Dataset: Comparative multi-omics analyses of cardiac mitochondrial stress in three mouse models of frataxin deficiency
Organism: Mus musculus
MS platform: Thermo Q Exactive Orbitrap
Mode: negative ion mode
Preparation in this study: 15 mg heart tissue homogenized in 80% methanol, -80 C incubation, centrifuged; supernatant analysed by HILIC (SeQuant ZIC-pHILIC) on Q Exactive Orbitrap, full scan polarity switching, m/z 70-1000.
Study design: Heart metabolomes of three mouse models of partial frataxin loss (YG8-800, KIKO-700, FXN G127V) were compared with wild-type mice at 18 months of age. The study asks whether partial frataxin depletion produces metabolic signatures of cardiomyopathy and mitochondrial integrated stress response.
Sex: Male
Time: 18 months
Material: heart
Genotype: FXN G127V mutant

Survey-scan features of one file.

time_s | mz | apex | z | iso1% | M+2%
741 | 87.009 | 6.1e5 | 1 | 4 | -
741 | 239.034 | 4.4e5 | 1 | 6 | -
741 | 383.047 | 3.0e5 | 1 | 14 | -
741 | 419.068 | 2.2e5 | 1 | 15 | -
741 | 218.030 | 1.4e5 | - | - | -
743 | 129.019 | 1.9e6 | 1 | 6 | -
743 | 401.057 | 4.0e5 | 1 | 16 | -
743 | 243.027 | 3.3e5 | 1 | 8 | -
744 | 209.030 | 8.6e5 | - | - | -
745 | 155.002 | 2.8e5 | - | - | -
745 | 302.533 | 2.1e5 | - | - | -
745 | 192.023 | 1.8e5 | 1 | 23 | -
746 | 606.074 | 1.1e6 | 1 | 21 | 6
746 | 151.015 | 1.0e6 | - | - | -
746 | 333.059 | 2.2e5 | 1 | 13 | -
748 | 445.053 | 5.3e5 | 1 | 14 | -
749 | 96.969 | 1.8e6 | - | - | -
750 | 347.039 | 1.1e6 | 1 | 11 | 2
750 | 288.997 | 3.7e5 | - | - | -
752 | 224.023 | 8.6e5 | 1 | 6 | 4
752 | 78.959 | 5.3e5 | - | - | -
752 | 445.016 | 3.5e5 | 1 | 14 | -
752 | 307.007 | 2.4e5 | - | - | -
752 | 245.012 | 2.1e5 | - | - | -
752 | 298.024 | 1.5e5 | - | - | -
753 | 229.012 | 5.1e5 | 1 | 6 | -
753 | 117.015 | 4.7e5 | - | - | -
753 | 103.040 | 4.4e5 | 1 | 7 | -
753 | 117.023 | 4.0e5 | - | - | -
753 | 268.983 | 3.0e5 | - | - | -
753 | 117.053 | 1.8e5 | - | - | -
754 | 73.029 | 1.8e6 | 1 | 4 | -
754 | 117.014 | 5.1e5 | - | - | -
754 | 117.025 | 1.8e5 | 1 | 17 | -
754 | 117.013 | 1.4e5 | - | - | -
755 | 326.989 | 3.9e5 | 1 | 7 | -
757 | 117.019 | 7.1e7 | 1 | 5 | 1
757 | 99.009 | 9.8e5 | 1 | 5 | -
757 | 214.996 | 7.9e5 | 1 | 6 | -
757 | 488.877 | 3.3e5 | - | - | -
758 | 96.969 | 2.7e7 | 1 | 0 | 1
758 | 78.959 | 1.7e6 | - | - | -
758 | 101.024 | 5.8e5 | 1 | 6 | -
758 | 132.946 | 3.1e5 | - | - | -
758 | 122.025 | 2.8e5 | - | - | -
758 | 294.927 | 1.7e5 | - | - | -
759 | 194.946 | 2.4e7 | 1 | 0 | 2
759 | 176.936 | 8.2e6 | - | - | -
759 | 292.923 | 6.7e6 | - | - | -
759 | 390.900 | 1.0e6 | - | - | -
759 | 112.986 | 6.8e5 | - | - | -
759 | 174.947 | 2.0e5 | - | - | -
759 | 586.854 | 1.9e5 | - | - | -
759 | 116.985 | 1.6e5 | - | - | -
759 | 334.880 | 1.5e5 | - | - | -
759 | 156.991 | 1.4e5 | - | - | -
759 | 322.044 | 1.3e5 | - | - | -
760 | 512.822 | 6.4e5 | 1 | 6 | 5
760 | 414.846 | 5.8e5 | - | - | -
760 | 510.859 | 1.8e5 | - | - | -
760 | 610.798 | 1.7e5 | - | - | -
763 | 112.052 | 1.8e6 | - | - | -
764 | 122.025 | 3.0e5 | - | - | -
765 | 412.882 | 5.9e5 | - | - | -
767 | 103.040 | 4.2e5 | - | - | -
767 | 88.040 | 4.1e5 | 1 | 4 | -
767 | 135.945 | 1.4e5 | - | - | -
768 | 356.999 | 1.4e6 | 1 | 7 | 3
768 | 314.905 | 5.4e5 | - | - | -
768 | 454.976 | 2.1e5 | - | - | -
769 | 259.022 | 2.2e6 | 1 | 7 | 2
772 | 87.009 | 4.5e5 | - | - | -
772 | 155.002 | 2.4e5 | - | - | -
773 | 196.895 | 5.8e5 | - | - | -
775 | 135.030 | 3.2e5 | - | - | -
776 | 207.014 | 1.7e5 | - | - | -
778 | 216.928 | 3.3e5 | - | - | -
781 | 103.004 | 2.6e5 | - | - | -
790 | 252.973 | 2.3e5 | - | - | -
792 | 134.047 | 8.2e5 | - | - | -
792 | 133.009 | 4.7e5 | - | - | -
792 | 122.025 | 3.0e5 | - | - | -
792 | 230.991 | 2.7e5 | - | - | -
792 | 133.018 | 2.6e5 | - | - | -
792 | 132.973 | 1.9e5 | - | - | -
792 | 133.007 | 1.8e5 | - | - | -
793 | 115.004 | 3.3e6 | - | - | -
793 | 275.022 | 1.2e6 | 1 | 8 | 2
793 | 133.009 | 4.1e5 | - | - | -
793 | 274.025 | 2.7e5 | - | - | -
793 | 133.055 | 1.5e5 | 3 | 13 | -
794 | 134.017 | 2.8e6 | 1 | 1 | 1
795 | 133.014 | 6.0e7 | 1 | 0 | 1
795 | 89.024 | 5.0e6 | - | - | -
795 | 119.035 | 2.7e6 | - | - | -
795 | 116.035 | 5.8e5 | - | - | -
795 | 87.009 | 4.9e5 | - | - | -
797 | 88.004 | 1.1e6 | - | - | -
797 | 308.992 | 2.7e5 | - | - | -
798 | 362.051 | 9.7e5 | 1 | 9 | 3
798 | 116.072 | 2.7e5 | - | - | -
799 | 115.004 | 4.1e6 | 1 | 5 | 1
799 | 112.999 | 3.6e5 | - | - | -
799 | 71.014 | 2.5e5 | - | - | -
801 | 101.024 | 5.5e5 | - | - | -
801 | 168.991 | 1.4e5 | - | - | -
802 | 393.044 | 1.4e5 | 1 | 17 | -
803 | 565.047 | 5.4e5 | 1 | 16 | 6
803 | 78.959 | 1.5e5 | - | - | -
804 | 259.022 | 4.5e6 | 1 | 7 | 2
804 | 519.052 | 4.0e5 | 1 | 14 | 5
807 | 356.999 | 9.1e5 | 1 | 7 | 3
807 | 378.981 | 1.5e5 | - | - | -
810 | 105.019 | 2.6e5 | - | - | -
814 | 155.002 | 2.5e5 | - | - | -
819 | 207.014 | 9.3e5 | 1 | 7 | 2
822 | 135.030 | 2.1e6 | 1 | 4 | -
823 | 152.986 | 1.7e5 | - | - | -
824 | 505.988 | 1.4e5 | - | - | -
829 | 305.069 | 1.2e6 | 2 | 24 | -
829 | 191.020 | 4.5e5 | - | - | -
831 | 611.144 | 1.3e6 | 1 | 25 | 9
831 | 633.126 | 1.6e5 | 1 | 23 | 11
836 | 89.024 | 4.3e6 | - | - | -
836 | 117.019 | 2.0e6 | - | - | -
836 | 88.004 | 1.1e6 | - | - | -
836 | 101.024 | 4.9e5 | - | - | -
843 | 155.002 | 2.4e5 | - | - | -
849 | 178.972 | 2.6e5 | - | - | -
852 | 332.030 | 4.1e5 | 2 | 23 | -
852 | 665.068 | 2.2e5 | 1 | 19 | 9
858 | 271.057 | 1.9e5 | 1 | 12 | -
859 | 289.068 | 6.7e5 | 1 | 11 | 2
859 | 194.906 | 1.4e5 | - | - | -
864 | 88.988 | 2.4e5 | - | - | -
864 | 205.035 | 1.3e5 | - | - | -
867 | 96.960 | 1.7e6 | - | - | -
867 | 387.035 | 3.4e5 | - | - | -
868 | 122.025 | 3.0e5 | - | - | -
868 | 194.936 | 2.4e5 | - | - | -
870 | 264.942 | 1.4e5 | - | - | -
871 | 89.024 | 4.3e6 | - | - | -
871 | 366.026 | 4.2e5 | 1 | 9 | 4
872 | 98.956 | 2.7e5 | - | - | -
872 | 182.509 | 1.4e5 | - | - | -
874 | 194.927 | 8.8e6 | 1 | 0 | 10
874 | 155.002 | 2.6e5 | - | - | -
875 | 96.960 | 3.8e6 | - | - | -
875 | 204.999 | 3.0e5 | 1 | 7 | -
875 | 195.927 | 1.5e5 | - | - | -
876 | 216.909 | 6.7e5 | - | - | -
876 | 302.966 | 2.0e5 | - | - | -
878 | 336.016 | 4.2e5 | 1 | 7 | 5
882 | 174.937 | 1.5e5 | - | - | -
882 | 216.918 | 1.4e5 | - | - | -
884 | 138.971 | 3.2e5 | - | - | -
886 | 194.906 | 1.5e5 | - | - | -
887 | 89.024 | 3.9e6 | - | - | -
891 | 155.002 | 2.3e5 | - | - | -
893 | 112.052 | 1.2e6 | - | - | -
894 | 178.972 | 2.2e5 | - | - | -
898 | 173.009 | 1.3e6 | 1 | 6 | 1
898 | 129.019 | 9.8e5 | 1 | 6 | -
901 | 294.993 | 1.6e5 | - | - | -
902 | 89.024 | 3.9e6 | - | - | -
903 | 191.020 | 9.5e6 | 1 | 7 | 1
903 | 111.009 | 4.1e5 | 1 | 9 | -
907 | 155.002 | 2.3e5 | - | - | -
909 | 122.025 | 3.2e5 | - | - | -
915 | 122.025 | 2.9e5 | - | - | -
919 | 230.530 | 3.7e5 | 2 | 14 | -
919 | 462.067 | 2.6e5 | 1 | 16 | -
929 | 112.052 | 1.1e6 | - | - | -
929 | 122.025 | 3.0e5 | - | - | -
947 | 145.098 | 1.3e6 | 1 | 7 | -
947 | 155.002 | 2.3e5 | - | - | -
948 | 122.025 | 3.2e5 | - | - | -
959 | 89.024 | 3.5e6 | - | - | -
959 | 155.002 | 2.4e5 | - | - | -
976 | 122.025 | 3.2e5 | - | - | -
979 | 173.104 | 1.0e6 | 1 | 7 | -
983 | 124.040 | 2.6e5 | - | - | -
988 | 89.024 | 3.9e6 | - | - | -
988 | 155.002 | 2.5e5 | - | - | -
999 | 195.906 | 1.6e5 | - | - | -
1000 | 194.906 | 9.3e5 | - | - | -
1000 | 122.025 | 3.5e5 | - | - | -
1002 | 155.002 | 2.3e5 | - | - | -
1008 | 122.025 | 3.2e5 | - | - | -
1011 | 155.002 | 2.4e5 | - | - | -
1015 | 122.025 | 3.5e5 | - | - | -
1029 | 116.928 | 1.4e6 | - | - | -
1029 | 134.895 | 9.4e5 | - | - | -
1029 | 136.891 | 2.9e5 | - | - | -
1030 | 221.025 | 5.2e5 | - | - | -
1030 | 117.929 | 1.7e5 | - | - | -
1034 | 112.986 | 8.4e5 | - | - | -
1041 | 179.014 | 4.5e5 | - | - | -
1041 | 122.025 | 3.6e5 | - | - | -
1041 | 99.006 | 1.6e5 | - | - | -
1042 | 138.020 | 2.4e5 | - | - | -
1044 | 127.015 | 3.1e5 | - | - | -
1044 | 137.024 | 2.4e5 | - | - | -
1045 | 75.009 | 8.7e5 | - | - | -
1045 | 101.024 | 5.4e5 | - | - | -
1045 | 129.019 | 5.2e5 | - | - | -
1045 | 87.009 | 4.8e5 | - | - | -
1045 | 103.040 | 4.6e5 | - | - | -
1045 | 110.025 | 4.1e5 | 1 | 5 | -
1045 | 122.025 | 3.8e5 | - | - | -
1045 | 115.040 | 2.7e5 | - | - | -
1048 | 116.972 | 1.4e5 | - | - | -
1050 | 141.017 | 2.9e6 | - | - | -
